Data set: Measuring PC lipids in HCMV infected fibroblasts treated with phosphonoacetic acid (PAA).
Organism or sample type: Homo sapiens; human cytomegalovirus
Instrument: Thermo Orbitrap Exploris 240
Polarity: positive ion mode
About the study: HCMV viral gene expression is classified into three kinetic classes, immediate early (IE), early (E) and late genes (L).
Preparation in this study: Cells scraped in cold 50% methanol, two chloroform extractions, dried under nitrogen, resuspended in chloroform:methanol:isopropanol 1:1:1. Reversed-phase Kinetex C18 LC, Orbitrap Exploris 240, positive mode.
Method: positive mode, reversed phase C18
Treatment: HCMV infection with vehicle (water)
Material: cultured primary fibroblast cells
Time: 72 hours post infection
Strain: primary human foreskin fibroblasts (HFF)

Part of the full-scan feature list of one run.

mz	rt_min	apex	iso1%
221.1172	13.03	8.8e4	-
762.2183	13.03	6.6e4	-
976.9255	13.05	7.5e5	71
804.7593	13.05	4.0e5	57
753.6517	13.05	3.6e5	65
818.7749	13.05	3.4e5	49
1066.9722	13.05	1.1e5	-
564.4254	13.05	8.6e4	-
238.1026	13.05	7.4e4	-
560.8707	13.05	7.2e4	-
300.0722	13.08	7.5e4	-
1016.9574	13.09	7.6e5	69
974.9104	13.09	6.7e5	61
988.9263	13.09	4.7e5	53
1002.9419	13.09	4.4e5	81
937.8193	13.09	1.6e5	56
562.4017	13.09	1.3e5	-
982.8794	13.09	1.2e5	-
230.2114	13.09	1.1e5	-
738.5494	13.09	1.0e5	-
562.2815	13.09	7.0e4	-
294.9388	13.11	2.3e5	-
577.4209	13.11	1.1e5	-
907.2597	13.11	1.0e5	-
726.5018	13.11	9.9e4	-
778.5540	13.11	9.2e4	-
240.2323	13.11	8.4e4	-
705.4206	13.11	6.5e4	-
821.1906	13.13	7.3e4	-
497.3814	13.13	6.5e4	-
838.8203	13.14	2.5e5	55
779.6673	13.14	1.7e5	56
881.8726	13.14	1.5e5	-
923.9191	13.14	1.5e5	-
922.9152	13.14	1.5e5	-
1001.9296	13.14	1.4e5	-
908.8990	13.14	9.6e4	-
872.6501	13.14	7.1e4	-
816.7589	13.16	5.3e5	52
858.8058	13.16	3.3e5	84
1042.9733	13.16	2.8e5	-
830.7745	13.16	2.7e5	62
844.7900	13.16	1.7e5	79
1044.9802	13.16	7.8e4	-
802.7291	13.16	7.4e4	-
625.2372	13.16	7.3e4	-
266.2228	13.16	7.2e4	-
562.4466	13.16	6.8e4	-
958.8793	13.17	5.6e5	72
1028.9583	13.17	2.0e5	65
1014.9418	13.17	1.7e5	-
741.7316	13.17	8.2e4	-
963.8350	13.17	7.8e4	-
584.4726	13.17	7.4e4	-
1000.9262	13.19	2.2e5	-
782.7727	13.19	1.9e5	-
703.6364	13.19	1.7e5	-
610.6242	13.19	8.0e4	-
217.1071	13.19	7.6e4	-
864.8379	13.21	4.4e5	49
1043.9773	13.21	2.0e5	-
906.8848	13.21	1.9e5	83
934.9158	13.21	1.8e5	-
921.8675	13.21	1.3e5	-
355.0698	13.21	1.1e5	-
921.9036	13.21	1.0e5	-
596.6084	13.21	1.0e5	-
591.4360	13.21	8.4e4	-
533.4390	13.21	8.1e4	-
904.8316	13.21	7.0e4	-
948.9311	13.22	2.8e5	60
869.7936	13.22	8.3e4	-
531.4620	13.22	8.3e4	-
963.9141	13.22	8.0e4	-
808.7903	13.24	7.4e5	74
729.6519	13.24	7.4e5	66
780.7591	13.24	5.4e5	65
794.7747	13.24	4.8e5	58
745.6261	13.24	1.8e5	-
1119.9288	13.24	1.1e5	-
920.8998	13.24	8.9e4	-
762.2175	13.24	8.4e4	-
237.1961	13.24	8.1e4	-
561.1591	13.24	7.5e4	-
306.2903	13.24	7.4e4	-
574.4464	13.24	7.3e4	-
614.4829	13.24	7.2e4	-
695.7212	13.24	7.0e4	-
492.1662	13.24	6.9e4	-
800.7279	13.25	3.2e5	64
762.7117	13.25	2.3e5	-
842.7745	13.25	1.2e5	-
213.2042	13.25	8.7e4	-
885.8247	13.25	7.7e4	-
760.8216	13.25	7.2e4	-
984.8950	13.27	2.2e5	65
947.8832	13.27	1.4e5	-
1030.9699	13.27	8.5e4	-
550.4102	13.27	7.1e4	-
890.8531	13.29	9.3e4	-
244.2271	13.29	9.1e4	-
946.8793	13.30	1.4e5	-
821.5219	13.32	9.2e4	-
1068.9883	13.32	9.2e4	-
544.1376	13.32	7.6e4	-
1026.9416	13.32	7.5e4	-
834.8059	13.33	4.5e5	58
820.7904	13.33	3.0e5	62
262.1518	13.33	6.7e4	-
792.7589	13.35	6.4e5	57
755.6676	13.35	4.0e5	56
978.9413	13.35	3.9e5	-
806.7754	13.35	3.6e5	42
992.9576	13.37	6.2e5	68
950.9108	13.37	4.9e5	68
965.9298	13.37	2.7e5	-
964.9264	13.37	2.6e5	-
913.8200	13.37	1.1e5	91
972.8959	13.37	9.7e4	-
453.3668	13.37	9.4e4	-
771.6413	13.37	8.3e4	-
826.7432	13.38	1.4e5	72
906.2590	13.38	1.1e5	-
512.4154	13.38	8.1e4	-
712.4865	13.38	7.7e4	-
540.4465	13.38	6.6e4	-
939.8352	13.40	1.2e5	-
1004.9560	13.41	3.1e5	80
990.9419	13.41	1.7e5	82
1010.9092	13.41	1.0e5	86
533.4029	13.41	7.0e4	-
1018.9727	13.43	4.6e5	65
976.9262	13.43	3.9e5	57
738.7125	13.45	1.5e5	-
582.8622	13.45	9.2e4	-
575.1747	13.45	7.2e4	-
860.8217	13.46	7.6e5	62
1044.9887	13.46	5.4e5	84
781.6831	13.46	5.1e5	45
1002.9424	13.46	4.2e5	75
1016.9574	13.46	2.8e5	82
965.8511	13.46	1.7e5	51
797.6575	13.46	1.4e5	-
626.2820	13.46	9.3e4	-
394.3466	13.46	8.8e4	-
536.1654	13.46	7.0e4	-
507.4236	13.46	6.7e4	-
832.7907	13.48	4.6e5	67
846.8057	13.48	3.9e5	69
1030.9728	13.48	3.2e5	84
803.7396	13.48	1.9e5	60
549.2408	13.48	1.7e5	-
251.1642	13.48	8.2e4	-
908.2599	13.48	7.3e4	-
300.0722	13.50	8.4e4	-
625.2368	13.50	7.5e4	-
705.4205	13.51	7.2e4	-
991.8664	13.53	1.0e5	-
1071.0052	13.54	3.3e5	78
1056.9895	13.54	2.0e5	77
1042.9744	13.54	1.9e5	85
592.4571	13.54	9.4e4	-
986.9107	13.56	6.6e5	70
1028.9584	13.56	2.9e5	70
866.8530	13.56	1.5e5	-
764.7278	13.56	1.2e5	-
591.4364	13.56	7.1e4	-
802.7433	13.58	2.4e5	-
844.7909	13.59	9.4e4	-
800.5942	13.59	7.3e4	-
238.1671	13.59	6.7e4	-
892.8687	13.61	1.4e5	-
948.8948	13.61	1.0e5	-
564.4257	13.61	9.3e4	-
976.9634	13.61	8.6e4	-
872.6511	13.61	7.4e4	-
544.1375	13.61	7.1e4	-
922.8576	13.62	2.0e5	-
724.5343	13.62	8.9e4	-
610.6243	13.62	7.8e4	-
908.2567	13.62	7.8e4	-
295.1901	13.62	7.7e4	-
923.8610	13.64	2.1e5	-
699.2556	13.64	1.2e5	-
248.0255	13.64	9.7e4	-
731.6676	13.64	7.7e4	-
324.2467	13.66	9.6e4	-
558.4515	13.66	9.1e4	-
596.6087	13.66	8.9e4	-
1059.0046	13.66	8.0e4	-
821.1903	13.66	7.7e4	-
790.5597	13.66	6.8e4	-
1487.4220	13.67	5.3e5	112
1147.9601	13.67	3.1e5	70
948.8724	13.67	2.7e5	87
828.7593	13.67	2.6e5	72
974.9107	13.67	1.7e5	80
778.5540	13.67	1.0e5	-
651.8660	13.67	7.1e4	-
773.6573	13.69	4.1e5	48
